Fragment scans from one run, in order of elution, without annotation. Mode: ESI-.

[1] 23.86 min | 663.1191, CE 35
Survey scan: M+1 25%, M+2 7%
349.108	4
465.144	3
479.123	4
493.080	81
511.043	100
602.410	2

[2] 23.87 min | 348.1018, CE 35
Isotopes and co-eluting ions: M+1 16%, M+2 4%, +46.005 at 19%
207.081	100
304.045	79

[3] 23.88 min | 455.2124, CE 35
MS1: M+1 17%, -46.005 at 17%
409.141	100

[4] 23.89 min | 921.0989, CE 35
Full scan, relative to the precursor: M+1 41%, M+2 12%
884.878	2
902.754	100

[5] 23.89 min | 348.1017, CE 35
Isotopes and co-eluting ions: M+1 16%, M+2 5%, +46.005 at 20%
207.018	100
304.020	84

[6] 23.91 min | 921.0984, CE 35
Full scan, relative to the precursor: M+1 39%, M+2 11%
885.005	3
902.765	100

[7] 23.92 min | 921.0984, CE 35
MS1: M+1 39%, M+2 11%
886.010	2
902.806	93
903.897	100

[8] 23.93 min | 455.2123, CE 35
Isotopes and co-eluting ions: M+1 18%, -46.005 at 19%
409.115	100

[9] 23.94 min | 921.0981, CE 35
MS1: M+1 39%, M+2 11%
884.923	3
902.775	100

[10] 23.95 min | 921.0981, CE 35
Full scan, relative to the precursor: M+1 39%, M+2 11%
885.879	2
902.994	86
903.861	100

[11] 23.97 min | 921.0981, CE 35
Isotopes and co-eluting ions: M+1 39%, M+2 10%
884.925	2
902.781	100

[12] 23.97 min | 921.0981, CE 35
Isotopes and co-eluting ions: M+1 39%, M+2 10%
902.869	100
903.792	88

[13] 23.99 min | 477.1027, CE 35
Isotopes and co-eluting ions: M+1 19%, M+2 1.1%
151.038	3
243.106	3
271.006	7
273.191	2
285.015	8
286.109	2
299.089	5
300.156	2
314.005	100
315.073	31
329.117	3
357.112	20

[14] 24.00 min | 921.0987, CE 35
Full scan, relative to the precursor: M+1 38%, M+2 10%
902.771	100

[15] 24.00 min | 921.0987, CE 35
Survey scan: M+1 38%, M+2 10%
902.807	100
903.820	26

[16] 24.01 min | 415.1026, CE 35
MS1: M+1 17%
295.050	100
325.137	2

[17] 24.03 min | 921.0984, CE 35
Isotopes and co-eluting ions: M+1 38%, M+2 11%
902.747	100

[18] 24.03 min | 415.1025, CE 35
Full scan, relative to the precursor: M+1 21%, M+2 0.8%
295.040	100

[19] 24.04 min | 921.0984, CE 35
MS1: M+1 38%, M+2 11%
902.287	8
902.889	100
903.829	45

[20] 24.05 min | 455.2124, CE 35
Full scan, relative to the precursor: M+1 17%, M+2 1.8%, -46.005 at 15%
409.135	100

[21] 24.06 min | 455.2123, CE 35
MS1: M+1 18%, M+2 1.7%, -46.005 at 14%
409.081	100

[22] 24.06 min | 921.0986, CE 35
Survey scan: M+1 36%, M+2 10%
885.025	2
902.764	100

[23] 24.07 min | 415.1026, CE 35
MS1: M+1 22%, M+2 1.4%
295.065	100

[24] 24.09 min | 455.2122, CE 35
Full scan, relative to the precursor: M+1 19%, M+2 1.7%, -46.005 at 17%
409.205	100

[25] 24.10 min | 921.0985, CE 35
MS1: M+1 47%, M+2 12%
884.767	2
902.756	100

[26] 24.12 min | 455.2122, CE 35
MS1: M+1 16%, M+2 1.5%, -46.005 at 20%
409.170	100

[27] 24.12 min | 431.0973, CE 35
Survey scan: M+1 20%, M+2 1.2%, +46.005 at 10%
268.330	22
269.097	100
311.085	9

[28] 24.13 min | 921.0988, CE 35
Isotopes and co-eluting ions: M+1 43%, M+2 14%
902.773	100

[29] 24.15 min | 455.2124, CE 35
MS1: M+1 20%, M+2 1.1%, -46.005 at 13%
409.098	100

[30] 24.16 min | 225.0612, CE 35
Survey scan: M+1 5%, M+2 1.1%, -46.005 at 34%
179.106	100
207.102	11

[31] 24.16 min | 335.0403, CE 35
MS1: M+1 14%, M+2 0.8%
183.013	100

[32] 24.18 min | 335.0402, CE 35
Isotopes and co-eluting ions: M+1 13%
183.036	100

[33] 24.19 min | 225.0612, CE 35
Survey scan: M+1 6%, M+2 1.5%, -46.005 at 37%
179.047	100
207.090	12

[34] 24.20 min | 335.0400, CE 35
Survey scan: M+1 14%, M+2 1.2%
183.020	100

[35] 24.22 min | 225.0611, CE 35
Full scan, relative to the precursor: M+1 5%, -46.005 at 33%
179.005	100
207.062	16

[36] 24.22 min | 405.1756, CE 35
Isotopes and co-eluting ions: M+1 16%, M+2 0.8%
118.944	2
125.084	100
142.894	44
149.098	12
153.134	3
161.084	58
171.022	3
203.251	2
220.834	40
260.915	18
302.325	17
303.025	54
342.353	13
342.987	45
361.071	15

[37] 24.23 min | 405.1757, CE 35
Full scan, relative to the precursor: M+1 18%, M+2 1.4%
119.028	5
123.065	2
124.981	100
143.081	42
149.090	18
152.915	3
160.989	53
179.060	4
202.942	4
221.030	32
260.794	17
302.108	17
302.950	65
342.260	12
342.953	43
359.159	3
360.890	10

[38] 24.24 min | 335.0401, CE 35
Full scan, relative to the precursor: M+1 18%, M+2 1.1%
183.029	100

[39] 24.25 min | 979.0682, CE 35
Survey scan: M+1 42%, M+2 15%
942.850	2
960.822	100

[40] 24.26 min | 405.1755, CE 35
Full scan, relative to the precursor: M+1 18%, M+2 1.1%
123.128	3
125.049	100
130.955	4
143.105	36
147.094	3
148.957	18
153.033	7
160.988	50
179.068	2
182.862	2
202.995	3
220.940	44
260.879	24
302.158	19
302.977	49
342.152	2
342.803	43
360.767	11

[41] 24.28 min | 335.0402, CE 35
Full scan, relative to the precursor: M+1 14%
183.029	100

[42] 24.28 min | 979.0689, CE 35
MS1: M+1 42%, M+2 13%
942.876	2
960.772	100

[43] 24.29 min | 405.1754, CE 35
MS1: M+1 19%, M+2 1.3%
119.054	2
123.085	2
125.103	100
131.062	5
143.087	35
148.998	20
161.048	39
179.169	4
188.888	3
201.148	2
203.083	6
221.043	38
260.830	21
302.120	12
302.886	64
342.705	63
360.995	11

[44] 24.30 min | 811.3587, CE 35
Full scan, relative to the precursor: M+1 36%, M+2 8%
315.225	6
316.828	5
404.836	100
434.883	11
461.286	8
589.665	5
601.041	18
602.064	31
659.146	23
720.246	6
724.071	8
726.806	6
727.886	11
735.182	5
752.660	6
769.284	5
774.208	9
792.911	21

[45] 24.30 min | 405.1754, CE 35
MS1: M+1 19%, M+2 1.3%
125.121	100
126.068	48
142.893	13
143.939	31
148.981	19
150.082	8
161.006	54
162.008	59
188.824	3
221.767	14
246.193	3
261.892	7
302.917	35
303.817	49
336.288	4
343.658	60
345.116	6
361.789	11

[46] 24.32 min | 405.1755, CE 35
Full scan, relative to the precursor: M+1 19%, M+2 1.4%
123.103	3
125.018	100
131.101	3
143.103	36
147.143	2
149.009	12
153.082	4
161.017	47
179.171	4
203.128	4
221.053	35
260.056	3
260.969	20
302.763	62
342.805	45
360.813	5

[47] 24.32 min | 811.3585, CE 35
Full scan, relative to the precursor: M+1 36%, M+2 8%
273.015	18
293.043	9
314.117	6
314.843	5
380.827	16
405.060	100
577.855	7
600.949	12
601.973	15
605.286	8
679.446	11
711.235	8
739.392	8
766.894	18
775.381	8
781.456	10
783.253	6
792.997	15

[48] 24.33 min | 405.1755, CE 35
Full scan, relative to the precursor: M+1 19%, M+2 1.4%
118.845	3
125.015	86
125.960	39
142.865	66
143.994	27
146.945	3
149.178	13
150.127	7
161.058	54
162.146	29
204.018	4
222.084	25
260.798	19
261.913	15
302.675	21
303.864	100
343.860	71
361.978	17

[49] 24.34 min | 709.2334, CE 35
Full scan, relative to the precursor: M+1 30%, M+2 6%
302.966	2
405.022	100
565.683	2
583.349	2
662.967	3
690.383	3

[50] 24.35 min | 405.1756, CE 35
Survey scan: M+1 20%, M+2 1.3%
118.936	3
123.153	3
125.093	100
130.959	3
143.092	33
149.082	12
153.050	4
160.991	59
202.879	3
221.056	25
260.847	17
302.300	16
302.932	45
342.395	17
343.050	35
360.884	11

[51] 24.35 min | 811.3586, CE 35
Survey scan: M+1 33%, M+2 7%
272.949	14
402.143	10
405.246	100
444.216	10
517.230	12
600.993	15
602.046	20
603.557	9
631.403	8
659.138	23
669.896	15
706.158	11
760.366	13
768.266	9
779.853	17
788.684	24
792.346	27
793.047	32

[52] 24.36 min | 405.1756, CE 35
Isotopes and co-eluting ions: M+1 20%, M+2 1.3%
125.031	100
125.999	47
143.842	24
146.990	7
149.964	2
160.982	27
161.890	17
220.921	24
221.942	4
261.847	4
302.788	26
303.933	72
318.989	3
342.950	14
343.795	35
361.790	9
379.342	3

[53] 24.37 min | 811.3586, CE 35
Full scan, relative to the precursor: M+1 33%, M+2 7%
348.050	46
405.208	48
449.444	34
513.373	37
520.379	22
573.079	34
605.363	100
643.062	63
648.711	22
710.282	41
724.994	46
754.706	41
761.839	26
768.280	34
776.871	46
780.297	31
789.872	29
793.515	40

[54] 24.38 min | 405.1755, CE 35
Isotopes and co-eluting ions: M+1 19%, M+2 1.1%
123.134	4
125.057	100
131.018	3
142.906	53
147.051	3
149.021	10
153.143	3
160.999	48
179.029	6
203.137	3
220.922	35
260.289	4
260.996	17
302.348	18
303.015	43
342.230	9
342.843	44
360.991	6

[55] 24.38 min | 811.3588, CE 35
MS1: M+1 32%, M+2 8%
373.072	8
405.024	100
464.428	13
505.278	16
598.597	11
602.025	16
611.434	10
631.291	11
648.923	25
656.106	7
659.341	7
690.926	16
721.406	11
766.925	26
775.125	8
781.188	7
793.260	28
795.281	13

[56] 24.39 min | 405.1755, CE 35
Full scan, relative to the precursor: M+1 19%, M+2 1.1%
125.081	100
126.061	46
142.968	62
143.834	14
148.926	27
149.986	5
161.071	34
162.077	24
221.157	23
222.111	4
264.753	6
303.176	50
303.945	73
316.322	5
343.154	21
343.995	49
346.112	5
362.131	16

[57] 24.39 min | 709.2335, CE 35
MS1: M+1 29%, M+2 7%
303.061	7
377.192	3
379.297	5
405.118	100
541.070	3
545.302	7
557.214	3
563.082	10
571.255	4
575.354	3
588.189	2
633.050	3
636.886	4
662.766	8
667.056	3
689.569	7
690.811	17
700.062	4

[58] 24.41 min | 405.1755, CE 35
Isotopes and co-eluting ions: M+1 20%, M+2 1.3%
119.134	2
123.032	4
125.034	100
131.153	3
142.845	49
147.106	2
149.120	10
160.946	48
220.990	36
243.040	3
260.092	3
260.898	19
302.098	7
302.863	62
342.173	7
342.927	40
360.855	8

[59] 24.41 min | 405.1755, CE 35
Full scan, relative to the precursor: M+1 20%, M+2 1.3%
125.056	88
126.103	35
130.943	6
142.986	44
144.020	16
149.140	12
160.925	43
161.966	28
220.930	29
221.959	22
260.955	8
262.107	11
264.984	4
302.736	33
303.801	100
342.962	19
343.908	64
361.845	16

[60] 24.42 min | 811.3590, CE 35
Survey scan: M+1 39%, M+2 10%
243.173	16
273.173	16
281.354	13
404.821	14
405.471	20
502.864	14
522.023	13
602.002	67
611.476	13
615.201	11
640.947	16
659.171	100
743.224	16
764.027	11
766.949	24
775.452	17
793.165	28
794.800	16

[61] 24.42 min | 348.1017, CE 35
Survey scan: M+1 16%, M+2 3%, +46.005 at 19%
207.034	100
304.069	83

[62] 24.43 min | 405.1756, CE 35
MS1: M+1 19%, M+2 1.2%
123.049	3
125.014	100
131.056	5
143.056	40
147.089	3
149.000	12
152.881	3
161.016	44
179.084	3
202.942	5
220.994	30
260.160	7
261.015	16
302.377	15
303.029	48
342.700	44
343.376	2
360.971	8

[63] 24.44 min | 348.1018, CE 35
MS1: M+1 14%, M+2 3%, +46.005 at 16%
207.019	100
304.045	83

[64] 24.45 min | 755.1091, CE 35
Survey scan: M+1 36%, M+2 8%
415.136	3
433.040	8
541.095	22
584.976	100
603.012	30

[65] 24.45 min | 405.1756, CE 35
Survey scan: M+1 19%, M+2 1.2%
125.123	100
126.089	92
131.126	15
142.964	63
144.028	16
148.114	8
149.994	22
161.029	47
162.061	55
220.783	26
221.929	28
261.819	29
302.901	27
303.951	77
343.171	16
343.833	76
361.781	25
388.187	36

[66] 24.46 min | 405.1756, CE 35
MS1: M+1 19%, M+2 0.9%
119.155	2
123.051	2
125.107	100
131.009	4
141.144	3
142.884	51
147.126	3
149.078	14
161.050	64
183.129	4
203.029	4
220.937	31
260.984	18
303.109	43
342.797	43
360.799	6
387.366	5

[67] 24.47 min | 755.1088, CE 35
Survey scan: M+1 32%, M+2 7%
415.136	3
433.130	7
541.072	24
584.969	100
603.018	30

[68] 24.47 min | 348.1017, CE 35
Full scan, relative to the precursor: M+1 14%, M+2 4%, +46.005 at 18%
207.024	100
304.070	84

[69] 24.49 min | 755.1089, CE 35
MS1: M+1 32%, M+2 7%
415.153	2
433.081	8
541.094	23
585.031	100
603.041	34

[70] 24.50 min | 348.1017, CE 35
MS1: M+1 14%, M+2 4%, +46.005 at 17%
207.058	100
304.072	84

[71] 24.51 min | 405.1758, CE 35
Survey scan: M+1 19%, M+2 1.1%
125.026	100
131.031	7
149.048	14
153.175	5
161.033	54
220.210	3
220.936	37
243.214	3
260.891	20
272.868	4
302.859	81
341.743	4
342.732	57
350.089	5
359.163	7
360.977	14
366.386	3
387.282	8

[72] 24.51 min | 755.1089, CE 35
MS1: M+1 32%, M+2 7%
415.159	2
433.118	7
541.144	20
542.147	5
585.065	100
586.044	20
603.041	29
604.131	7

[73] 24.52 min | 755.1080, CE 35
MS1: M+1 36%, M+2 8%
415.045	3
433.100	8
541.160	23
584.991	100
603.059	32

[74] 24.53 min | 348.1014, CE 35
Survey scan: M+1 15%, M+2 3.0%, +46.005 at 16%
207.060	100
304.018	85

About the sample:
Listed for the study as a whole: Jatropha curcas, blank sample
Instrument: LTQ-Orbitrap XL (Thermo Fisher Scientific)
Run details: tissue: fruit; organism: Jatropha curcas; dev stage: stage 1 (female flower-buds); isolate: KDRI2022_SE15_JC0001
Title: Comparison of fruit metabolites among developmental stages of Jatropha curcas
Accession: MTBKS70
